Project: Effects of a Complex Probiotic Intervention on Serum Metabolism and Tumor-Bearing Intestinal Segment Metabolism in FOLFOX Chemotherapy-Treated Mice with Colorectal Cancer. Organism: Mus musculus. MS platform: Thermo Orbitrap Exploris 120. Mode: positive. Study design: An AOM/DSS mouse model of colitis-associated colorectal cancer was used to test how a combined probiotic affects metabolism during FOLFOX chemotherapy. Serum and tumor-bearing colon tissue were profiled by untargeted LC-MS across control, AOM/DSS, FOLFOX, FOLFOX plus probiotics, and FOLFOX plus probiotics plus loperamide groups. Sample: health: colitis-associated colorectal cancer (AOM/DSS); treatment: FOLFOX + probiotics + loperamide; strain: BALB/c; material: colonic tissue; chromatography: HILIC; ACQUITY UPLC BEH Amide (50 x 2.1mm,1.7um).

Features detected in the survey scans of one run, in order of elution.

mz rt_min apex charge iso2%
328.695 4.81 2.7e6 2 -
197.101 4.81 1.1e6 1 -
317.060 4.81 2.6e5 - -
175.108 4.82 1.3e6 1 -
175.131 4.82 7.3e5 - -
295.078 4.82 4.5e5 - -
175.101 4.82 3.9e5 - -
130.097 4.82 3.5e5 - -
179.091 4.82 2.4e5 - -
546.806 4.83 2.7e6 2 -
364.873 4.83 9.5e5 3 -
384.208 4.83 2.3e5 - -
157.108 4.84 5.4e5 - -
205.154 4.85 3.3e5 - -
663.818 4.85 2.8e5 - -
371.265 4.85 2.8e5 - -
130.086 4.86 3.1e6 1 -
301.152 4.86 2.6e6 1 -
84.081 4.86 1.1e6 - -
169.094 4.86 5.1e5 - -
561.286 4.86 5.1e5 2 -
112.087 4.86 3.0e5 - -
387.031 4.86 3.0e5 - -
156.149 4.86 2.9e5 - -
70.066 4.86 2.5e5 - -
364.203 4.88 1.5e6 2 -
586.779 4.88 4.9e5 - -
159.168 4.88 3.6e5 - -
380.227 4.88 3.4e5 - -
191.076 4.88 2.5e5 - -
325.160 4.89 8.9e5 1 -
369.224 4.89 3.8e5 - -
784.754 4.89 3.6e5 - -
305.186 4.89 3.5e5 - -
279.686 4.89 2.6e5 - -
750.738 4.90 6.7e5 3 -
286.692 4.90 3.6e5 2 -
252.162 4.90 2.7e5 - -
184.065 4.90 2.5e5 - -
550.963 4.90 2.4e5 - -
185.115 4.91 9.0e5 2 -
272.171 4.91 6.1e5 1 -
353.194 4.91 4.0e5 2 -
500.775 4.91 3.6e5 2 -
514.292 4.92 6.7e5 2 -
434.741 4.92 3.1e5 2 -
604.300 4.92 3.1e5 2 -
422.234 4.92 2.7e5 2 -
1030.560 4.92 2.4e5 2 -
916.387 4.93 4.2e5 - -
916.721 4.93 2.7e5 - -
491.762 4.94 7.2e5 2 -
916.277 4.94 4.1e5 3 -
547.279 4.94 3.0e5 2 -
307.672 4.94 2.3e5 - -
385.717 4.95 5.8e5 2 -
280.661 4.95 3.5e5 - -
1030.811 4.95 3.0e5 - -
379.708 4.95 3.0e5 2 -
1030.934 4.95 2.8e5 - -
652.834 4.95 2.8e5 2 -
161.128 4.97 2.3e6 1 -
341.218 4.97 5.3e5 - -
230.635 4.97 4.0e5 - -
233.642 4.98 1.0e6 2 -
260.148 4.98 6.2e5 2 -
484.754 4.98 2.6e5 - -
286.187 4.99 3.2e5 - -
387.216 5.00 3.1e5 - -
422.748 5.02 4.3e5 2 -
302.164 5.02 2.5e5 - -
175.143 5.03 2.9e6 1 -
175.138 5.03 1.2e6 - -
298.187 5.03 5.5e5 1 -
193.132 5.03 2.8e5 - -
110.071 5.04 6.9e5 - -
734.742 5.04 5.5e5 3 -
179.128 5.04 5.1e5 2 -
744.086 5.04 3.7e5 3 -
106.086 5.04 3.3e5 - -
375.704 5.04 2.6e5 - -
222.655 5.04 2.4e5 - -
208.155 5.06 3.3e5 - -
615.350 5.06 3.0e5 2 -
628.844 5.06 2.6e5 2 -
705.392 5.07 6.7e5 3 -
186.123 5.07 3.9e5 - -
243.157 5.08 4.3e5 2 -
294.682 5.09 3.9e5 2 -
188.176 5.10 1.6e6 1 -
152.070 5.10 5.1e5 - -
287.177 5.10 2.5e5 - -
222.001 5.10 2.4e5 - -
259.176 5.10 2.4e5 - -
330.201 5.10 2.3e5 2 -
251.166 5.12 9.2e5 2 -
235.092 5.12 6.1e5 1 -
185.128 5.12 2.9e5 - -
308.188 5.15 5.3e5 2 -
323.193 5.15 2.5e5 2 -
114.066 5.16 2.8e6 - -
151.625 5.16 1.5e6 2 -
279.677 5.16 7.5e5 2 -
74.060 5.16 5.1e5 - -
226.180 5.16 3.3e5 - -
262.907 5.16 3.2e5 - -
288.253 5.16 2.6e5 1 -
300.891 5.16 2.5e5 - -
271.674 5.16 2.4e5 2 -
104.070 5.17 5.6e5 - -
228.196 5.17 5.3e5 1 -
278.880 5.17 3.0e5 - -
123.055 5.17 2.3e5 - -
122.081 5.18 1.1e6 1 -
179.117 5.18 4.2e5 1 -
158.922 5.18 4.1e5 - -
616.177 5.19 9.4e5 1 7
219.174 5.22 2.4e5 - -
165.138 5.24 2.5e5 1 -
144.982 5.25 1.3e6 1 52
142.948 5.25 6.8e5 - -
147.113 5.26 2.6e6 - -
120.081 5.26 4.4e5 - -
220.925 5.26 3.8e5 - -
177.138 5.26 2.4e5 - -
72.081 5.28 1.0e6 1 -
89.107 5.28 6.8e5 1 -
164.930 5.28 3.3e5 - -
137.107 5.28 2.9e5 - -
180.904 5.30 2.9e5 - -
144.982 5.31 1.3e6 - -
647.459 5.31 4.6e5 1 11
146.165 5.33 4.5e5 - -
130.159 5.43 9.6e5 1 -
74.096 5.65 2.1e6 - -
83.060 5.86 1.9e6 - -
